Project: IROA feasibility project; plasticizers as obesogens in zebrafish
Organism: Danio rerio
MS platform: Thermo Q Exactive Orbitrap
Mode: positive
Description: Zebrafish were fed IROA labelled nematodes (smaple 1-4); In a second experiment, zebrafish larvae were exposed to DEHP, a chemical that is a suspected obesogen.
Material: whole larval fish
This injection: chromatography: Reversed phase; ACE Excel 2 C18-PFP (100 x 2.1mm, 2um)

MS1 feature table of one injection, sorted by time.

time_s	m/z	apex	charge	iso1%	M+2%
817	437.204	7.3e4	1	22	-
817	499.314	4.1e4	1	24	-
817	271.227	9.1e4	1	17	-
818	324.286	2.5e5	1	22	-
818	301.215	4.0e4	-	-	-
819	264.253	1.2e5	1	17	-
819	107.070	3.6e4	-	-	-
820	392.254	4.9e4	1	37	-
821	153.127	4.0e4	-	-	-
821	170.097	5.9e4	-	-	-
821	159.138	3.8e4	-	-	-
822	251.128	5.1e4	1	15	-
823	89.507	4.5e4	-	-	-
823	258.279	2.4e5	1	19	-
823	282.279	7.4e4	1	20	-
823	322.271	7.3e4	1	22	-
823	90.507	4.2e4	-	-	-
823	265.215	3.8e4	-	-	-
823	240.232	9.5e4	1	18	-
824	211.206	4.9e4	1	18	-
824	271.227	7.3e4	-	-	-
825	110.522	4.2e4	-	-	-
826	79.018	8.2e4	-	-	-
826	81.521	2.7e5	-	-	-
826	319.223	4.8e4	1	23	-
826	117.070	4.2e4	-	-	-
827	297.241	8.4e4	1	23	-
827	255.231	4.2e4	-	-	-
827	89.507	4.6e4	-	-	-
827	251.069	2.2e5	1	15	-
827	370.200	5.7e4	1	22	-
828	325.144	1.2e5	1	19	-
828	197.096	6.8e4	1	13	-
828	356.184	3.8e4	1	25	-
828	267.195	5.5e4	1	21	-
829	221.117	7.0e4	1	13	-
829	277.178	4.1e4	1	22	-
829	81.521	2.5e5	-	-	-
830	219.174	8.3e4	1	16	-
830	237.184	5.2e4	1	23	-
830	260.201	4.5e4	1	20	-
830	125.060	3.6e4	-	-	-
831	70.013	6.0e4	-	-	-
831	143.106	3.8e4	-	-	-
832	81.521	2.4e5	-	-	-
832	79.018	6.3e4	-	-	-
833	81.521	2.4e5	-	-	-
833	193.158	3.7e4	-	-	-
834	167.055	1.1e5	-	-	-
834	297.081	1.9e5	1	27	15
834	223.063	1.4e5	-	-	-
834	445.254	1.2e5	1	33	-
834	190.071	1.1e5	-	-	-
834	427.068	8.7e4	-	-	-
834	406.138	8.4e4	1	34	20
834	149.045	8.2e4	-	-	-
834	420.154	7.2e4	1	43	19
834	405.263	6.9e4	1	28	-
835	299.257	5.3e4	1	20	-
835	266.150	4.4e4	-	-	-
835	281.247	7.0e4	1	18	-
835	221.153	5.7e4	-	-	-
835	321.239	5.0e4	1	25	-
835	243.135	4.3e4	-	-	-
835	271.227	5.9e4	-	-	-
837	81.520	2.3e5	-	-	-
837	377.266	6.1e4	1	24	-
837	255.232	6.4e4	1	19	-
837	355.283	4.5e4	-	-	-
838	327.250	5.4e4	1	21	-
838	237.184	5.4e4	1	11	-
838	305.267	5.4e4	1	18	-
838	272.257	3.8e4	-	-	-
838	322.293	6.2e4	1	20	-
839	349.270	4.2e4	1	29	-
840	325.144	1.5e5	1	25	-
841	704.212	3.9e4	-	-	-
841	84.058	4.0e4	-	-	-
842	81.521	2.0e5	-	-	-
842	271.227	5.5e4	-	-	-
843	702.213	6.7e4	-	-	-
843	327.231	5.0e4	1	22	-
843	707.166	5.1e4	-	-	-
843	197.153	4.2e4	-	-	-
843	90.507	3.7e4	-	-	-
844	410.348	7.6e4	1	23	-
844	153.091	1.2e5	1	10	-
844	209.154	1.7e5	1	13	-
844	70.013	4.6e4	-	-	-
845	327.076	1.3e5	1	20	-
845	85.076	8.8e4	-	-	-
845	703.215	4.5e4	-	-	-
845	81.521	1.9e5	-	-	-
845	88.076	1.3e5	-	-	-
845	79.018	5.0e4	-	-	-
848	295.227	4.7e4	-	-	-
848	261.241	9.9e4	1	19	-
848	366.320	2.1e5	1	22	-
848	283.224	1.7e5	1	20	-
848	349.294	1.0e5	1	22	-
849	81.521	1.7e5	-	-	-
849	371.277	8.4e4	1	20	-
849	363.220	2.4e5	1	18	-
849	385.201	4.2e4	1	19	-
849	300.289	5.0e4	1	29	-
849	271.227	4.7e4	-	-	-
850	199.169	9.0e4	1	13	-
851	181.159	3.6e4	-	-	-
851	81.521	1.7e5	-	-	-
851	316.320	7.3e4	1	24	-
851	255.231	8.0e4	1	20	-
851	335.233	7.9e4	1	17	-
851	84.058	4.1e4	-	-	-
852	161.096	2.7e5	1	12	-
852	315.135	2.2e5	1	18	6
852	306.205	1.1e5	1	23	-
852	337.211	8.0e4	1	19	-
852	336.215	6.5e4	-	-	-
852	320.220	5.9e4	-	-	-
852	175.112	4.1e4	-	-	-
852	181.086	3.9e4	-	-	-
852	81.521	1.6e5	-	-	-
852	163.075	3.6e4	-	-	-
853	322.293	2.7e5	1	19	-
853	305.267	1.8e5	1	20	-
853	327.250	1.6e5	1	20	-
853	90.507	3.7e4	-	-	-
853	365.264	5.8e4	1	24	-
854	213.185	6.4e4	1	18	-
854	546.400	4.6e4	-	-	-
855	88.076	1.3e5	-	-	-
855	81.521	1.5e5	-	-	-
856	283.262	1.2e5	1	22	-
856	84.058	3.8e4	-	-	-
857	85.076	6.2e4	-	-	-
857	163.075	1.0e5	1	10	-
857	365.135	9.2e4	1	23	-
857	233.190	9.4e4	1	15	-
857	218.153	7.5e4	-	-	-
857	343.154	4.5e4	1	25	-
857	251.200	4.3e4	-	-	-
857	281.247	4.0e4	-	-	-
858	502.370	5.6e4	1	33	-
859	283.224	2.7e5	1	15	-
859	261.242	2.4e5	1	17	-
859	278.269	1.0e5	1	18	-
859	295.226	3.7e4	-	-	-
860	81.521	1.4e5	-	-	-
860	85.076	6.2e4	-	-	-
861	269.246	2.4e5	1	18	-
861	291.229	1.2e5	1	18	-
861	286.273	5.2e4	1	22	-
861	81.521	1.3e5	-	-	-
861	283.262	7.1e4	1	16	-
861	195.174	5.5e4	-	-	-
861	225.221	4.4e4	-	-	-
862	458.346	9.6e4	1	27	-
862	85.076	6.7e4	-	-	-
863	84.058	4.0e4	-	-	-
863	81.521	1.2e5	-	-	-
863	286.237	3.7e4	-	-	-
865	81.521	1.2e5	-	-	-
866	84.058	4.1e4	-	-	-
866	241.215	4.3e4	-	-	-
866	299.200	3.9e4	1	28	-
867	414.322	1.2e5	1	28	-
867	300.290	6.2e4	1	22	-
867	419.278	6.0e4	1	25	-
867	484.254	5.4e4	1	29	-
867	350.303	8.3e4	1	21	-
867	283.262	2.5e5	1	20	-
867	310.309	7.3e4	1	23	-
867	265.252	5.3e4	-	-	-
868	316.321	5.9e4	1	21	-
868	328.320	5.7e4	1	30	-
869	614.484	6.3e4	1	35	-
869	221.153	6.1e4	-	-	-
869	227.200	5.2e4	1	13	-
869	84.058	4.2e4	-	-	-
870	370.295	1.3e5	1	27	-
870	375.251	8.8e4	1	20	-
870	227.128	4.5e4	-	-	-
870	512.413	3.7e4	1	35	-
872	203.107	2.0e5	1	14	-
872	161.096	6.0e4	-	-	-
872	84.058	4.4e4	-	-	-
872	273.184	7.7e4	1	20	-
872	88.076	1.3e5	1	6	-
873	570.456	1.1e5	1	30	8
873	85.076	5.8e4	-	-	-
873	310.309	8.0e4	1	17	-
873	319.283	3.6e4	-	-	-
874	328.320	4.9e4	1	23	-
874	221.153	8.9e4	1	17	-
874	350.303	6.1e4	1	25	-
875	283.262	2.3e5	1	20	-
875	81.521	9.4e4	-	-	-
875	468.388	7.6e4	1	30	-
875	265.252	4.3e4	-	-	-
876	331.224	5.8e4	1	21	-
